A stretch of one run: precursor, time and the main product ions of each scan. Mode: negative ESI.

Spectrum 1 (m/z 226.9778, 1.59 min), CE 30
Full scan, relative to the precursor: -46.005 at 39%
m/z = 68.9943; 78.9574; 112.9837; 166.9958; 168.0260
I(rel) = 42; 4; 100; 23; 3

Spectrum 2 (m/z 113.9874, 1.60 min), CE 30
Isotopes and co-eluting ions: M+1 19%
m/z = 68.9942; 69.9976
I(rel) = 100; 3

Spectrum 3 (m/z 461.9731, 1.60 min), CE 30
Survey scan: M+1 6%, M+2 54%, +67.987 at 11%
m/z = 78.9574; 92.9267; 96.9682; 134.0452; 136.9168; 210.9996; 312.9525; 346.0540; 347.0572; 368.0363; 404.0132; 424.9747
I(rel) = 31; 22; 10; 5; 3; 8; 4; 100; 8; 7; 7; 4

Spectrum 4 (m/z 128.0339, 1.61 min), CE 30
m/z = 51.6883; 51.9675; 52.6457; 52.7487; 65.5258; 65.6320; 128.0344
I(rel) = 30; 30; 34; 31; 34; 37; 100

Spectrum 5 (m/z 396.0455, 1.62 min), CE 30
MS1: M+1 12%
m/z = 128.0343; 160.0058; 167.0429; 181.9891; 199.0139; 238.0796; 250.0797; 253.0281; 294.0705; 304.0518; 316.0532; 328.0601; 329.0606; 350.0384
I(rel) = 8; 14; 4; 23; 12; 7; 7; 7; 18; 42; 8; 100; 5; 40

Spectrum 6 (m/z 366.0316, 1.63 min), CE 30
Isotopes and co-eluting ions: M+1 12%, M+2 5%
m/z = 128.0344; 167.0429; 181.0592; 207.0379; 219.0391; 238.0806; 250.0795; 253.0281; 254.0313; 294.0712; 295.0733; 328.0600; 329.0608; 330.0572
I(rel) = 3; 4; 6; 10; 4; 13; 12; 9; 3; 23; 6; 100; 23; 16

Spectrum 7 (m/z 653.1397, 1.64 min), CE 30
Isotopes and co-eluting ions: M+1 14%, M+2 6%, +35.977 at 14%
m/z = 78.9573; 96.9682; 143.0445; 211.0018; 272.0873; 306.0782; 346.0542; 347.0580
I(rel) = 45; 15; 4; 6; 4; 6; 100; 6

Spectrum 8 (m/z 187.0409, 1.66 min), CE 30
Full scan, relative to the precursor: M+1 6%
m/z = 71.0123; 96.9684; 114.0228; 115.0190; 116.0700; 125.0707; 127.0507; 145.0599; 187.0406
I(rel) = 1; 3; 3; 15; 1; 1; 1; 1; 100

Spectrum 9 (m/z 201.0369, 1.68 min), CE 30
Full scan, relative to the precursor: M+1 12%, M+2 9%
m/z = 89.0232; 201.0373
I(rel) = 100; 4

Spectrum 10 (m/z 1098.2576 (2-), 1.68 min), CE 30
m/z = 160.0061; 179.0450; 210.0871; 254.0779; 272.0872; 288.0661; 306.0786; 307.0815; 328.0465; 540.0543; 541.0558; 847.1248
I(rel) = 4; 4; 6; 9; 15; 4; 60; 7; 6; 100; 14; 3

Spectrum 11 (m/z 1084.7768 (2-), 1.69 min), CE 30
m/z = 160.0058; 254.0777; 272.0876; 306.0785; 307.0816; 328.0607; 329.0607
I(rel) = 4; 6; 13; 55; 4; 100; 9

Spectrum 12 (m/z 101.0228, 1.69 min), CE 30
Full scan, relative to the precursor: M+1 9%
m/z = 57.0333; 59.0124; 71.0123; 73.0283; 78.9714
I(rel) = 41; 52; 69; 100; 38

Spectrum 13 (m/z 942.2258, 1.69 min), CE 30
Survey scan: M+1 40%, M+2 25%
m/z = 294.0713; 306.0786; 328.0605; 329.0613
I(rel) = 3; 11; 100; 7

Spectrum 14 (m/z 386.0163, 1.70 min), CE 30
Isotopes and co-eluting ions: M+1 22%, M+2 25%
m/z = 167.0429; 181.9894; 207.0383; 238.0802; 250.0802; 253.0243; 294.0706; 304.0519; 328.0599; 329.0606; 350.0381
I(rel) = 3; 5; 3; 5; 4; 5; 14; 7; 100; 6; 13

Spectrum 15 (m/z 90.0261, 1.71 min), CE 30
m/z = 71.0123; 87.0075; 90.0259
I(rel) = 33; 23; 100

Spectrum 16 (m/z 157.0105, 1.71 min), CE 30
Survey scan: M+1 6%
m/z = 89.0232
I(rel) = 100

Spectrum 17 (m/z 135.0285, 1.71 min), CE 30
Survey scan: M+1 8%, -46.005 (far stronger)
m/z = 69.9965; 83.0143; 87.0075; 89.0432; 91.0737; 107.0349
I(rel) = 80; 68; 100; 78; 74; 94

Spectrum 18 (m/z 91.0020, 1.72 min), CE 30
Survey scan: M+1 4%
m/z = 72.0155; 72.9916; 76.9700
I(rel) = 100; 85; 89

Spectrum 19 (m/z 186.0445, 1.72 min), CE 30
m/z = 71.0123; 72.0787; 75.0074; 78.9574; 89.0233; 96.9683; 114.0228; 115.0191; 186.0450
I(rel) = 4; 1; 2; 2; 3; 12; 14; 36; 100

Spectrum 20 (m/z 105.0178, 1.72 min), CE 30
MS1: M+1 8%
m/z = 59.0124; 72.9916; 75.0074; 92.9581; 105.0178
I(rel) = 17; 58; 17; 4; 100

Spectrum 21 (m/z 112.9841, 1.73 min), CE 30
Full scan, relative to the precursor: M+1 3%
m/z = 68.9942; 112.9835
I(rel) = 100; 5

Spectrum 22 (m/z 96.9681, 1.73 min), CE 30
m/z = 78.9574
I(rel) = 100

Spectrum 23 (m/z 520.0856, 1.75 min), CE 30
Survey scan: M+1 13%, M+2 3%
m/z = 85.0280; 87.0074; 111.0073; 129.0184; 173.0072; 191.0187; 253.0281; 294.0703; 328.0603
I(rel) = 6; 8; 70; 4; 7; 100; 3; 7; 64

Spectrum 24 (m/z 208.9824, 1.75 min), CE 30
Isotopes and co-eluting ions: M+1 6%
m/z = 74.0233; 78.9573; 89.0232; 96.9682; 145.0069; 208.9817
I(rel) = 3; 12; 55; 100; 4; 5

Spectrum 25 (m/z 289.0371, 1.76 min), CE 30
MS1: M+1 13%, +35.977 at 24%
m/z = 74.0233; 78.9574; 85.0281; 96.9682; 111.0073; 112.0103; 129.0184; 160.0056; 173.0074; 179.0451; 191.0187; 210.0893; 217.0146; 289.0378
I(rel) = 4; 4; 3; 6; 100; 4; 3; 6; 7; 5; 9; 3; 3; 26

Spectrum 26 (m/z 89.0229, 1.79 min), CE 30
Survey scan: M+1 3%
m/z = 60.8891; 71.0123; 87.0067; 89.0233
I(rel) = 1; 3; 2; 100

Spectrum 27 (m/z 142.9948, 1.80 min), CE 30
m/z = 69.7920; 75.4605; 87.3588; 96.9258; 113.0065; 120.2901
I(rel) = 100; 24; 24; 27; 26; 28

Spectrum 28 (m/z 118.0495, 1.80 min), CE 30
m/z = 52.8962; 66.0858; 74.0233
I(rel) = 92; 76; 100

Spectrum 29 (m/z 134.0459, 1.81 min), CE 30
m/z = 75.0074; 87.0075; 88.9930; 99.9423; 107.0349; 111.0141; 134.0466
I(rel) = 7; 7; 4; 6; 13; 5; 100

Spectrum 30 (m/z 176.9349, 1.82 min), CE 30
m/z = 78.9574; 101.0036; 133.0294; 146.0260; 158.9247; 175.0041; 176.9347
I(rel) = 100; 20; 3; 7; 37; 4; 53

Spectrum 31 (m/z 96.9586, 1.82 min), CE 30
m/z = 78.9574; 96.9583
I(rel) = 100; 65

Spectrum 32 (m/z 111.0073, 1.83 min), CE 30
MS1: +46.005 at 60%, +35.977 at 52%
m/z = 64.4632; 67.0172; 68.5814; 72.4592; 106.0534; 111.0074
I(rel) = 11; 58; 12; 17; 11; 100

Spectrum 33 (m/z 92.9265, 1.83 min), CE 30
m/z = 60.1315; 66.3679; 71.7957; 80.8190; 89.7624; 92.9267
I(rel) = 4; 4; 9; 4; 4; 100

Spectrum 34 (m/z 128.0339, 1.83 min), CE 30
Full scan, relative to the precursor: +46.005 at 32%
m/z = 70.4615; 111.1429; 114.1650; 128.0341
I(rel) = 74; 20; 23; 100

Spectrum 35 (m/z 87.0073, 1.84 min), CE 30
m/z = 54.8645; 58.9501; 59.2142; 62.2812; 64.2991; 72.1351; 87.0075
I(rel) = 9; 9; 9; 9; 10; 10; 100

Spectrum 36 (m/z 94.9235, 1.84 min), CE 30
m/z = 55.1991; 58.5831; 59.8318; 65.9469; 73.7012; 94.9235
I(rel) = 5; 5; 4; 5; 5; 100

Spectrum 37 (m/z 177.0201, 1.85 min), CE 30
m/z = 78.9574; 101.0036; 133.0292; 146.0257; 158.9247; 175.0038
I(rel) = 100; 21; 4; 7; 39; 4

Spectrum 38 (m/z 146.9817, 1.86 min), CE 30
m/z = 52.0316; 53.3198; 56.6807; 59.3380; 71.3489; 89.0233; 95.6780; 114.7026; 129.0184
I(rel) = 40; 41; 38; 44; 95; 100; 48; 44; 42

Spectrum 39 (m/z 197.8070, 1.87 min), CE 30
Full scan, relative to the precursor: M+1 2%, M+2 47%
m/z = 78.9574; 160.8403; 162.8380; 197.8081
I(rel) = 26; 30; 77; 100

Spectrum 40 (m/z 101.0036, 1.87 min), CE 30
m/z = 51.9182; 57.0333; 59.0124; 73.0283; 78.0568; 101.0036
I(rel) = 10; 11; 12; 15; 9; 100

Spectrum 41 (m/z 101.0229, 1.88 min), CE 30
m/z = 57.0333; 69.9543; 73.0277
I(rel) = 32; 100; 56

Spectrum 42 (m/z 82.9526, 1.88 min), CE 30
m/z = 66.9575; 82.9526
I(rel) = 5; 100

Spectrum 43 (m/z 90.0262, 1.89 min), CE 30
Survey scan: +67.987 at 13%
m/z = 71.0123; 72.0039; 72.9916; 87.0075; 90.0259
I(rel) = 35; 5; 12; 25; 100

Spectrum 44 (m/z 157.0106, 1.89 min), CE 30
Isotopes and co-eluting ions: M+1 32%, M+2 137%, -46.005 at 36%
m/z = 78.9574; 89.0233; 96.9683; 100.0077; 138.9138
I(rel) = 5; 100; 28; 4; 6

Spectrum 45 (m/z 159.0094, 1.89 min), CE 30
m/z = 61.9871; 75.0074; 78.9574; 91.0267; 97.0281; 99.0079; 100.0068; 101.0035; 115.0190; 130.9824; 141.1647; 159.0102
I(rel) = 2; 2; 4; 1; 3; 1; 4; 17; 2; 3; 1; 100

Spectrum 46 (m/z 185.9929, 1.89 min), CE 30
m/z = 128.0344; 129.0378; 185.9919
I(rel) = 100; 3; 7

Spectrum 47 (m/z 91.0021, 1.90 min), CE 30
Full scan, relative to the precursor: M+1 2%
m/z = 72.0776; 72.9916
I(rel) = 100; 54

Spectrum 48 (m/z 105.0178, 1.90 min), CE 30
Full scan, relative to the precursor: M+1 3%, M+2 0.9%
m/z = 59.0125; 72.9917; 75.0074; 96.0636; 105.0178
I(rel) = 14; 59; 12; 3; 100

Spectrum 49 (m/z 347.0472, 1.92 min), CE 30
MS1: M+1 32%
m/z = 71.8754; 78.9580; 96.9683; 128.0343; 129.0379; 196.0233; 200.0563; 202.0661; 217.9298; 279.0589
I(rel) = 3; 5; 3; 100; 3; 3; 10; 4; 23; 32

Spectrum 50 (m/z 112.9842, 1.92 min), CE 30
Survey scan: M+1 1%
m/z = 68.9943; 70.5059; 112.9837
I(rel) = 100; 4; 5

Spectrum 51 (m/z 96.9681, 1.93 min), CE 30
m/z = 78.9574; 79.9556
I(rel) = 100; 4

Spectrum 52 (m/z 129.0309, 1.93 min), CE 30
m/z = 51.6922; 53.2302; 58.1176; 70.5283; 70.7581; 100.8641
I(rel) = 22; 21; 26; 100; 26; 24

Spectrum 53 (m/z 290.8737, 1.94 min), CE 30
m/z = 128.0344; 129.0378; 162.8379; 170.0460; 200.0569; 201.0592
I(rel) = 100; 6; 41; 6; 45; 6

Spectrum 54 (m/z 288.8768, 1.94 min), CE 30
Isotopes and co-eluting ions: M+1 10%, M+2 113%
m/z = 101.0229; 125.8717; 128.0343; 157.8622; 160.8402; 170.0458; 200.0569; 252.8984; 288.8792
I(rel) = 3; 5; 100; 9; 92; 6; 53; 3; 3

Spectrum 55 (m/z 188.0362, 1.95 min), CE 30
m/z = 82.0281; 101.0035; 126.0180; 128.0344; 129.0380
I(rel) = 14; 3; 3; 100; 10

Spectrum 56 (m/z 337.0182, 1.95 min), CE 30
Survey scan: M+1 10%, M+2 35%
m/z = 80.9640; 128.0343; 185.9919; 279.0592
I(rel) = 4; 100; 95; 9

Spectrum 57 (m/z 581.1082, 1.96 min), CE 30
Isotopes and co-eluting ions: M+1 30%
m/z = 128.0343; 279.0592; 280.0612; 461.2266
I(rel) = 77; 100; 6; 3

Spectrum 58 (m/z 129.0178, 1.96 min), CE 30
m/z = 51.8462; 57.2800; 64.2219; 69.8889; 101.7471; 105.7072
I(rel) = 20; 22; 21; 100; 23; 20

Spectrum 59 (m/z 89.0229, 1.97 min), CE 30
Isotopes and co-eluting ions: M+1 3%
m/z = 53.0132; 71.0123; 87.0075; 89.0233
I(rel) = 1; 2; 2; 100

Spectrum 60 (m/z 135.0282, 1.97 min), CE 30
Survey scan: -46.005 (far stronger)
m/z = 71.9477; 75.0074; 135.0295
I(rel) = 47; 51; 100

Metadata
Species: Homo sapiens
Mass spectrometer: Agilent 6545 QTOF
This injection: strain: MDA-MB-231; genotype: KDM2B knockdown (shKDM2B); extract: 80% methanol; material: breast cancer cells; chromatography: Reversed phase; Agilent InfityLab Poroshell 120 SB-C18 (100 x 2.1mm, 2.7um)
Title: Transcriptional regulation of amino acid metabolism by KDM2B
